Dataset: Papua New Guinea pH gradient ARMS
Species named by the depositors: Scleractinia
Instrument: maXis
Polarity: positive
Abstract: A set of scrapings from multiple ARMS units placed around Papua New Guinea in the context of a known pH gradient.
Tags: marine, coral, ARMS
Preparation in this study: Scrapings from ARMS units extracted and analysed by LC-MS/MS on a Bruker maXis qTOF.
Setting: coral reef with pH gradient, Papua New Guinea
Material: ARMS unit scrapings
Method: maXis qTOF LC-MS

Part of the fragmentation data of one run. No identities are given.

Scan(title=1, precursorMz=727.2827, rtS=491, productMz=[125.093,200.947,262.917,324.884,387.212,404.923,415.176,487.208,563.209,566.469,659.282,659.349,660.281,661.270], h=[13,12,10,10,10,13,10,11,11,12,100,16,16,10])

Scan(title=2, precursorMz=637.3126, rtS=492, productMz=[158.961,315.175,393.076,393.086,525.178,526.174,539.261,552.260,561.214,562.213,581.239,581.358,582.244,582.352], h=[24,12,12,16,35,21,17,14,37,27,100,13,38,16])

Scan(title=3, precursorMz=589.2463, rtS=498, productMz=[158.970,216.922,301.212,313.202,503.242,504.238,513.219,527.210,529.222,545.255,546.216,557.214,587.232,589.243], h=[5,4,6,6,5,5,6,5,5,17,7,5,5,100])

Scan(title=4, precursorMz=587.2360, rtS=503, productMz=[90.976,111.050,208.128,246.952,306.282,455.235,483.189,483.221,519.143,519.356,529.225,543.235,544.238,585.400], h=[59,64,60,59,63,100,64,77,67,64,78,69,81,74])

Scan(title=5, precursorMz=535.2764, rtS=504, productMz=[129.989,158.960,226.951,254.912,296.326,303.134,313.168,417.328,493.358,503.339,507.265,517.245,532.395,533.246], h=[29,39,32,28,28,28,36,28,30,30,100,32,29,29])

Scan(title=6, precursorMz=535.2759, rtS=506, productMz=[194.931,225.072,226.942,262.930,329.239,339.204,399.272,436.339,451.176,473.435,507.265,533.300,533.350,535.272], h=[15,22,16,19,18,18,17,15,15,19,15,18,24,100])

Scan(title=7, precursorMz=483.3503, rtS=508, productMz=[144.101,184.008,197.102,210.924,215.101,232.916,263.252,283.201,339.207,343.203,344.790,412.231,442.098,481.251], h=[94,62,63,87,100,62,59,73,79,62,72,73,49,73])

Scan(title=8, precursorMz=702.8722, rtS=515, productMz=[158.965,185.905,226.950,276.986,294.933,362.930,372.894,414.254,420.879,431.128,433.052,496.853,540.881,569.360], h=[16,20,100,27,26,27,19,15,15,20,20,16,15,17])

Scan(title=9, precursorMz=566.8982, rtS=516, productMz=[90.979,158.963,159.968,226.951,227.054,237.074,291.914,310.309,314.915,382.294,430.916,466.253,547.337,563.410], h=[12,49,14,100,12,13,9,10,8,8,11,9,9,8])

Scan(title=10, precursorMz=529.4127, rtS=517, productMz=[159.098,175.939,216.923,254.901,259.943,260.913,333.174,334.192,342.833,431.337,449.288,483.400,491.344,527.389], h=[100,82,66,76,84,72,88,59,60,59,79,74,65,72])

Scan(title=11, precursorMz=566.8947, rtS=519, productMz=[90.977,123.042,158.962,200.947,207.093,209.137,226.953,227.963,228.947,382.182,459.002,478.316,501.347,509.261], h=[17,12,36,11,11,16,100,11,15,14,11,12,14,15])

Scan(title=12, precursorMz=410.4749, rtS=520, productMz=[119.083,150.971,156.143,173.074,173.187,186.219,191.146,196.971,213.165,242.288,294.236,329.047,408.185,410.469], h=[8,10,10,7,7,17,9,7,6,8,7,7,7,100])

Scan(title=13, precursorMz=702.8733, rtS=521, productMz=[101.061,151.084,158.965,173.079,191.141,226.949,227.957,294.942,361.243,362.929,366.905,402.160,684.344,700.421], h=[18,12,13,15,25,100,22,24,12,22,12,14,14,12])

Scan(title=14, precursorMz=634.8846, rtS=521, productMz=[158.964,207.135,213.008,226.948,227.946,273.145,288.927,307.229,313.188,338.156,345.238,397.282,423.214,521.130], h=[31,17,15,100,17,15,15,15,22,14,17,15,22,15])

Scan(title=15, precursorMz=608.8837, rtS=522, productMz=[177.116,200.950,226.954,227.103,249.154,315.216,336.925,353.166,360.890,362.926,411.471,541.296,565.311,606.905], h=[10,100,16,16,12,14,18,12,11,11,12,12,10,13])

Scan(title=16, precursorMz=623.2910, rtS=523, productMz=[200.957,239.150,259.093,288.912,353.918,430.020,545.257,573.243,605.268,606.275,607.286,620.493,621.425,623.284], h=[19,22,20,20,20,20,57,33,100,53,26,21,22,55])

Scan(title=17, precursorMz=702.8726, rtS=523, productMz=[151.110,226.951,228.945,241.121,294.937,314.958,337.120,338.107,362.926,363.930,430.919,446.902,484.342,501.312], h=[17,100,16,21,39,14,15,13,29,17,16,13,13,15])

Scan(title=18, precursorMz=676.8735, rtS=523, productMz=[106.952,200.952,205.083,226.953,263.204,268.932,289.922,336.928,357.205,362.940,424.889,465.923,470.941,493.880], h=[19,48,16,15,16,28,16,100,14,15,15,16,20,17])

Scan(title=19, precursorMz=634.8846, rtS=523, productMz=[158.963,226.948,270.123,294.941,325.205,343.213,346.977,351.283,362.928,403.273,451.888,567.305,573.422,599.407], h=[18,100,16,11,14,11,11,10,12,12,14,14,12,12])

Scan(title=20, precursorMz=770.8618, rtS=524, productMz=[140.063,158.961,226.950,227.953,228.954,294.935,353.297,360.920,362.929,369.898,381.284,430.911,434.879,477.207], h=[22,44,100,29,21,18,22,18,64,19,23,46,18,17])

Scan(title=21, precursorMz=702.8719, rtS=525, productMz=[158.963,226.947,227.946,294.943,295.955,351.198,362.931,374.896,404.906,430.930,561.528,566.884,659.278,679.235], h=[12,100,11,17,12,11,34,10,11,10,13,13,18,15])

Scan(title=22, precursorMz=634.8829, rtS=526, productMz=[90.976,123.946,158.965,226.950,228.948,292.905,294.942,321.241,326.902,359.221,362.916,379.115,506.764,598.908], h=[12,12,29,100,13,12,16,12,12,17,13,13,12,14])

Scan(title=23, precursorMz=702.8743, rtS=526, productMz=[195.098,200.953,226.950,285.134,294.941,362.921,363.921,430.905,488.073,632.739,659.259,659.305,673.360,678.301], h=[13,13,100,12,19,44,25,16,12,15,12,12,14,13])

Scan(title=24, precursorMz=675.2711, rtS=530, productMz=[197.967,200.953,216.927,226.952,230.125,242.943,327.187,336.921,337.833,407.130,514.902,515.873,607.422,671.411], h=[16,100,18,48,17,17,17,76,18,16,27,18,17,16])

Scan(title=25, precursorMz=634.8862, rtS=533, productMz=[158.967,160.970,161.134,216.925,226.950,253.155,294.939,333.213,362.922,369.193,443.310,528.404,614.483,632.407], h=[27,14,13,14,100,13,17,16,24,12,13,13,14,12])

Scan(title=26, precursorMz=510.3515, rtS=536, productMz=[115.032,239.915,239.961,295.138,306.884,307.941,378.910,393.210,397.845,465.255,467.318,467.356,508.311,508.532], h=[83,92,100,75,87,90,78,98,95,78,77,85,80,90])

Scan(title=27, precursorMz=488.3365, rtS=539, productMz=[158.964,200.958,216.921,226.953,227.973,265.981,287.119,336.924,349.305,351.175,372.875,431.334,484.330,488.338], h=[14,45,18,84,20,14,12,15,14,15,14,12,19,100])

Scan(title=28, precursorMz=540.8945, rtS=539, productMz=[158.957,173.010,183.036,200.952,223.976,226.950,267.063,268.953,310.969,336.831,336.931,366.816,501.360,521.220], h=[15,13,13,100,12,12,14,13,13,15,14,13,13,12])

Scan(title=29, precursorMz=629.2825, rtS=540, productMz=[200.956,218.926,220.941,226.949,350.242,351.170,354.321,356.911,362.918,404.921,488.894,524.532,626.640,629.276], h=[11,19,12,12,11,10,9,9,11,11,12,9,11,100])

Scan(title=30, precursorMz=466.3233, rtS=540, productMz=[158.969,175.964,212.164,226.955,237.110,262.912,311.080,329.242,330.253,341.180,347.265,377.221,377.271,463.301], h=[14,24,14,13,16,13,15,100,12,12,15,18,13,14])

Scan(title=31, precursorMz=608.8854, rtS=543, productMz=[192.919,200.951,201.951,226.950,264.928,268.941,313.071,336.923,446.890,547.265,548.279,588.417,606.303,607.286], h=[15,100,21,18,15,18,15,32,16,22,16,17,15,48])

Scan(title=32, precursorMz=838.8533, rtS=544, productMz=[135.002,226.951,294.939,362.922,415.131,417.909,430.914,431.931,498.893,499.889,503.197,566.904,609.878,773.506], h=[18,67,41,67,19,16,100,17,29,17,19,19,18,17])

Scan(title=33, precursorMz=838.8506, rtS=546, productMz=[226.952,294.944,362.927,363.926,430.914,431.914,488.210,498.892,499.951,533.244,566.879,595.925,649.409,836.566], h=[100,31,79,21,86,21,18,25,22,19,38,21,19,23])

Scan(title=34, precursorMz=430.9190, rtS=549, productMz=[158.962,158.996,159.061,168.016,176.971,211.089,219.207,226.954,228.928,239.130,340.367,413.320,429.209,429.318], h=[100,24,14,7,14,16,14,39,12,13,16,19,24,19])

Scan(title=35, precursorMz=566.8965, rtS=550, productMz=[90.972,135.112,145.102,158.962,195.115,209.145,211.144,226.950,228.952,237.112,294.943,361.243,476.373,565.310], h=[8,8,14,66,9,9,8,100,8,13,8,8,8,8])

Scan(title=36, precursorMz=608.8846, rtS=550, productMz=[134.997,200.951,201.954,226.951,242.927,265.955,270.974,291.107,336.920,362.909,399.224,547.267,564.830,607.290], h=[7,100,17,10,9,9,8,8,14,7,7,7,7,21])

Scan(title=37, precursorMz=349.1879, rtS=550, productMz=[236.138,347.200,349.184], h=[13,8,100])

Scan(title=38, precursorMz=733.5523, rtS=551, productMz=[158.960,226.950,393.289,394.288,396.909,402.974,404.910,430.896,456.840,489.882,694.875,731.481,731.524,733.547], h=[14,14,30,17,15,15,25,13,15,14,13,14,17,100])

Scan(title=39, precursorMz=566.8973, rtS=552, productMz=[99.076,119.084,158.961,184.895,201.155,208.127,222.143,226.951,227.952,299.919,307.163,360.335,375.246,396.330], h=[9,8,42,8,10,10,8,100,20,9,8,8,11,8])

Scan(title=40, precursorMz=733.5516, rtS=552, productMz=[213.124,226.948,310.941,331.010,362.931,363.940,393.296,394.305,394.349,423.287,498.896,599.413,731.480,733.543], h=[16,17,12,14,16,12,49,28,12,12,13,12,21,100])

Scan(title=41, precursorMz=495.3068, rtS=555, productMz=[90.979,158.962,188.942,222.080,226.875,226.944,273.170,332.803,336.787,358.285,367.170,413.290,493.084,495.301], h=[6,14,5,4,7,8,5,6,6,5,4,6,6,100])

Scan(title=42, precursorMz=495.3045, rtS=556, productMz=[90.984,106.969,158.961,193.149,226.951,227.283,271.791,352.931,357.139,394.312,493.346], h=[26,20,100,18,24,11,18,17,19,18,10])

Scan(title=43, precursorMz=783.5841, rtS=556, productMz=[158.098,226.948,235.099,362.909,362.935,389.839,393.296,394.299,404.914,410.275,413.266,414.272,443.929,779.538], h=[9,22,9,14,9,8,100,25,9,17,47,25,16,9])

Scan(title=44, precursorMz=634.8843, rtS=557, productMz=[129.990,158.964,226.950,227.951,265.952,327.087,362.862,362.928,371.073,387.318,437.122,497.410,519.370,631.496], h=[8,22,100,16,8,7,8,25,8,8,10,10,8,8])

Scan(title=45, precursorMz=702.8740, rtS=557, productMz=[98.920,158.965,226.952,242.937,243.940,277.140,280.903,308.907,362.927,371.234,376.216,438.502,532.396,699.565], h=[9,28,100,8,8,8,8,8,40,8,8,8,8,8])

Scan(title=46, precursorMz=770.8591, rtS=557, productMz=[150.127,195.002,226.952,227.966,243.946,294.940,296.885,338.926,362.926,413.276,430.913,490.470,498.900,768.638], h=[17,21,100,23,17,24,18,15,73,17,45,16,30,16])

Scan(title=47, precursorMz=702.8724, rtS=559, productMz=[60.016,216.933,226.949,294.117,294.936,295.947,357.907,362.929,364.933,394.293,430.920,573.820,614.798,700.912], h=[8,8,100,8,26,8,8,37,8,7,28,8,11,7])

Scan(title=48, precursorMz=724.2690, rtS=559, productMz=[193.116,226.951,244.929,294.935,355.280,368.176,380.967,391.252,397.112,681.844,683.228,684.237,685.243,686.226], h=[19,16,16,15,17,14,20,15,18,15,100,31,53,52])

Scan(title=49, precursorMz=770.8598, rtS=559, productMz=[158.968,226.955,227.956,294.934,323.225,324.231,346.975,362.926,404.935,430.912,480.873,498.897,572.858,733.454], h=[13,87,12,23,13,14,13,100,13,69,14,21,15,13])

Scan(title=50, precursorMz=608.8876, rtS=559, productMz=[200.951,201.952,226.947,277.149,336.928,337.933,367.225,404.916,406.964,408.829,449.976,565.120,605.467,607.377], h=[100,18,65,21,75,17,21,24,21,19,18,19,17,18])

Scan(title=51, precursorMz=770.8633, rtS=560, productMz=[90.980,200.953,226.953,285.922,294.932,295.942,308.969,362.929,363.938,397.171,413.256,413.284,416.974,430.919], h=[13,15,100,13,15,15,15,45,14,13,20,13,13,40])

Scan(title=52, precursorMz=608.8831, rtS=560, productMz=[158.958,200.955,226.952,248.138,265.964,270.972,273.076,336.920,361.167,373.941,393.306,438.525,460.242,530.362], h=[12,100,19,12,11,11,11,28,11,11,11,11,14,11])

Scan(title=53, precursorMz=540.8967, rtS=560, productMz=[80.906,181.163,200.953,201.955,226.952,263.208,287.087,329.250,337.158,378.914,407.245,471.229,538.608,539.369], h=[14,11,100,12,11,15,12,12,11,24,15,13,18,13])

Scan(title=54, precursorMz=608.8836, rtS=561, productMz=[124.159,200.953,202.972,249.159,287.243,294.927,311.013,322.879,336.927,378.894,404.916,474.892,538.161,607.281], h=[9,67,12,11,11,11,10,10,100,13,26,10,10,13])

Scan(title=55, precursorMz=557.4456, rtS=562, productMz=[132.986,158.965,200.963,201.071,207.130,216.923,218.917,219.105,222.182,226.946,285.061,299.173,323.050,451.021], h=[55,83,48,44,43,87,52,53,36,100,29,32,36,37])

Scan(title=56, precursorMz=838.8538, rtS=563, productMz=[127.115,129.983,158.960,226.951,294.932,362.928,430.911,431.889,446.929,496.895,498.898,566.894,636.853,745.866], h=[14,14,27,45,26,50,100,17,13,14,30,16,14,14])

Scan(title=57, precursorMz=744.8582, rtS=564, productMz=[198.968,231.035,320.996,336.928,362.928,379.920,385.218,404.917,472.905,473.895,540.895,579.897,608.877,650.852], h=[21,17,19,24,16,14,16,44,100,15,38,16,27,17])

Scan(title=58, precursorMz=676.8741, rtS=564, productMz=[158.967,200.950,216.924,226.950,265.953,294.940,336.924,393.306,404.915,405.020,472.903,474.941,515.897,540.882], h=[22,40,15,25,15,15,100,19,45,16,33,16,15,29])

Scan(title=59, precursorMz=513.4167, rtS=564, productMz=[106.955,158.962,173.077,174.955,182.027,194.980,224.133,231.925,243.952,275.169,345.132,437.326,511.289,513.411], h=[19,27,14,13,19,18,13,19,13,18,14,12,21,100])

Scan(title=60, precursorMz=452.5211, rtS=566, productMz=[140.961,186.223,200.945,226.951,228.261,237.098,249.153,257.036,279.162,385.168,387.201,391.253,412.335,452.521], h=[13,13,21,11,19,17,10,11,11,12,17,10,10,100])

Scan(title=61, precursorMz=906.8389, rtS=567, productMz=[59.891,158.969,226.951,228.961,294.934,362.930,430.916,431.917,432.925,458.209,498.906,558.855,566.883,608.886], h=[18,24,63,16,16,44,100,17,16,15,35,13,24,15])

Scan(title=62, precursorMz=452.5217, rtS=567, productMz=[110.100,140.142,151.074,180.149,200.948,207.090,226.955,272.130,301.142,323.200,400.303,413.268,448.488,452.518], h=[10,10,11,11,11,10,9,7,7,7,8,10,7,100])

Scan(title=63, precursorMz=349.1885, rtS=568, productMz=[129.982,152.103,230.061,242.079,279.147,347.155,347.248], h=[77,97,100,53,74,58,27])

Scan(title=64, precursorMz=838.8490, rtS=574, productMz=[158.955,200.960,226.951,256.027,294.954,362.929,363.928,393.299,430.915,431.925,498.903,556.883,566.960,596.892], h=[27,22,69,15,19,57,20,15,100,18,21,14,17,16])

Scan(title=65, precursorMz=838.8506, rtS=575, productMz=[158.957,159.002,174.939,226.953,294.944,339.107,362.930,430.912,431.920,431.959,496.036,498.906,566.895,702.882], h=[19,14,13,69,14,12,100,89,20,11,12,61,12,20])

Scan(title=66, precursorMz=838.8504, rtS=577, productMz=[226.952,294.942,362.930,393.296,430.914,431.927,432.921,488.873,498.895,499.914,566.894,706.819,770.864,820.812], h=[41,12,46,11,100,14,10,10,25,12,22,10,9,10])

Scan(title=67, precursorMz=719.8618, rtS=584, productMz=[226.953,227.227,243.947,281.163,310.907,404.899,430.924,437.354,441.294,446.910,472.888,527.877,657.489,717.501], h=[100,17,39,19,26,19,24,19,18,26,19,21,19,21])

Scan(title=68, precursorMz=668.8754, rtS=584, productMz=[135.050,165.043,226.952,227.951,259.938,336.925,362.921,413.268,430.910,466.517,531.096,629.417,634.902,664.992], h=[20,19,100,17,22,23,47,16,29,19,17,17,20,19])

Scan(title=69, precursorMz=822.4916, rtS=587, productMz=[158.964,226.948,226.971,391.923,450.785,465.884,483.926,498.897,604.312,608.883,619.383,680.864,734.843,822.485], h=[12,16,9,9,9,9,9,16,11,11,8,9,9,100])

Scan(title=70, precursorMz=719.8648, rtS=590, productMz=[158.967,200.944,226.955,227.959,242.929,243.932,294.943,336.925,347.208,362.926,378.923,466.550,540.898,584.490], h=[35,24,100,16,27,17,17,31,18,18,25,34,17,17])

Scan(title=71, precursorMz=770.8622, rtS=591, productMz=[158.967,226.949,294.943,295.942,301.099,362.926,363.936,422.903,430.913,431.901,466.529,472.918,566.902,634.885], h=[26,100,30,10,11,85,16,11,54,11,11,12,13,12])

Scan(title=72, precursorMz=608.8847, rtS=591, productMz=[158.964,193.875,200.952,211.089,226.950,268.938,320.853,336.924,337.930,447.897,509.227,606.392,607.306,607.356], h=[19,11,100,11,48,12,13,18,11,13,11,11,12,11])

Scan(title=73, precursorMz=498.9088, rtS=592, productMz=[90.975,158.964,159.191,159.967,177.984,226.845,226.949,252.872,263.127,300.923,429.258,441.304,455.323,496.828], h=[10,100,7,6,6,6,57,6,6,5,5,5,8,5])

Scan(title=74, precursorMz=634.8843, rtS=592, productMz=[158.962,159.965,226.951,227.951,228.951,294.939,296.997,298.904,299.913,362.925,379.910,430.917,432.915,519.872], h=[21,7,100,8,5,6,5,4,5,12,4,4,4,4])

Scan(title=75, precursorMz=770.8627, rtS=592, productMz=[158.964,174.938,226.952,294.935,336.932,362.928,364.940,393.291,409.179,415.345,430.911,430.971,432.940,498.912], h=[24,8,100,18,9,58,11,8,8,8,73,9,8,12])

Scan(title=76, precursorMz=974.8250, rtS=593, productMz=[158.963,226.957,242.931,378.918,430.916,431.920,459.157,498.899,566.889,567.894,634.877,702.874,871.268,974.817], h=[21,76,22,22,100,30,21,78,62,26,48,50,23,26])

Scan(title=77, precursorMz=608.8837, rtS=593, productMz=[158.959,161.015,200.952,226.952,242.930,265.963,294.939,310.924,336.927,404.919,431.918,472.890,473.278,515.911], h=[22,16,97,49,15,15,15,17,100,42,15,21,15,20])

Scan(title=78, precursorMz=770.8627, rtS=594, productMz=[158.963,181.091,226.952,228.011,294.943,297.008,362.925,363.927,413.282,430.915,431.924,498.910,566.881,566.913], h=[21,9,90,9,24,9,100,15,10,46,21,14,11,15])

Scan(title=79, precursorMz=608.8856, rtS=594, productMz=[129.988,158.964,200.952,226.953,265.150,265.964,268.949,270.982,300.025,336.926,380.903,404.917,475.882,606.401], h=[10,17,100,52,9,18,9,11,8,28,9,8,11,9])

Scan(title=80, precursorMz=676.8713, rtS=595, productMz=[200.954,226.952,227.958,265.968,270.984,336.927,362.931,378.979,401.936,404.918,430.915,466.516,472.903,631.858], h=[40,27,18,23,18,100,29,19,23,56,29,16,35,16])

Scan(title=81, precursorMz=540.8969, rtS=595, productMz=[90.980,119.890,129.987,158.967,200.954,202.049,226.955,265.965,266.968,269.948,298.173,336.929,368.888,539.326], h=[13,13,32,29,100,13,34,13,13,13,13,14,14,13])

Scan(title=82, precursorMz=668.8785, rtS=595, productMz=[200.950,226.950,278.162,294.944,295.942,312.103,362.925,394.897,404.901,430.919,433.026,464.936,498.898,566.881], h=[13,100,15,15,14,13,21,14,13,32,14,12,14,23])

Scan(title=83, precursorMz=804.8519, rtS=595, productMz=[158.968,226.952,265.984,362.925,430.922,457.277,467.534,468.905,530.864,566.898,609.880,634.893,702.857,802.650], h=[20,81,23,100,36,19,27,20,25,21,19,25,23,20])

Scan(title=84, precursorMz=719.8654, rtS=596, productMz=[135.000,201.165,226.950,242.934,243.938,270.993,311.929,362.927,378.917,379.029,455.840,462.925,472.900,498.904], h=[15,16,100,28,43,14,31,25,21,15,14,16,17,18])

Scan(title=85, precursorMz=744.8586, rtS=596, productMz=[158.969,172.983,226.954,242.920,336.922,388.348,401.937,404.914,447.906,461.217,469.917,472.906,474.924,540.888], h=[34,23,54,21,37,21,21,64,21,22,39,100,22,35])

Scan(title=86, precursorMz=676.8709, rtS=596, productMz=[200.951,226.953,322.882,336.929,336.980,378.913,401.930,402.936,404.914,430.914,430.924,467.537,472.908,674.464], h=[17,32,20,100,19,18,17,17,61,24,19,21,58,17])

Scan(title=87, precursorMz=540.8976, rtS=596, productMz=[61.085,129.985,158.972,172.128,200.950,226.948,235.198,244.933,311.926,379.935,472.302,538.562,538.632,539.338], h=[8,11,11,7,100,9,10,11,7,9,7,7,8,9])

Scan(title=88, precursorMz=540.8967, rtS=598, productMz=[107.970,132.979,133.984,135.006,158.964,200.953,201.958,223.076,226.954,249.916,265.964,309.158,374.931,399.276], h=[13,17,13,18,36,100,12,18,42,15,13,14,18,13])

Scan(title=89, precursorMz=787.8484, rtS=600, productMz=[200.948,226.952,260.916,310.920,311.934,362.926,378.916,379.915,430.921,430.974,447.899,462.852,514.895,515.880], h=[31,100,33,29,42,40,36,44,58,32,48,31,39,43])

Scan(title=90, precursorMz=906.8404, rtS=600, productMz=[120.985,158.960,226.949,336.916,362.928,363.927,430.915,498.901,566.888,634.865,634.900,667.861,744.841,770.850], h=[12,11,100,11,47,21,75,46,29,16,14,13,13,16])

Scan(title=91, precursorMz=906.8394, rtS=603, productMz=[158.961,226.950,294.944,362.929,430.915,431.913,447.881,498.906,500.906,566.890,567.883,634.880,638.819,703.867], h=[12,76,24,78,100,20,12,23,13,55,15,36,12,12])
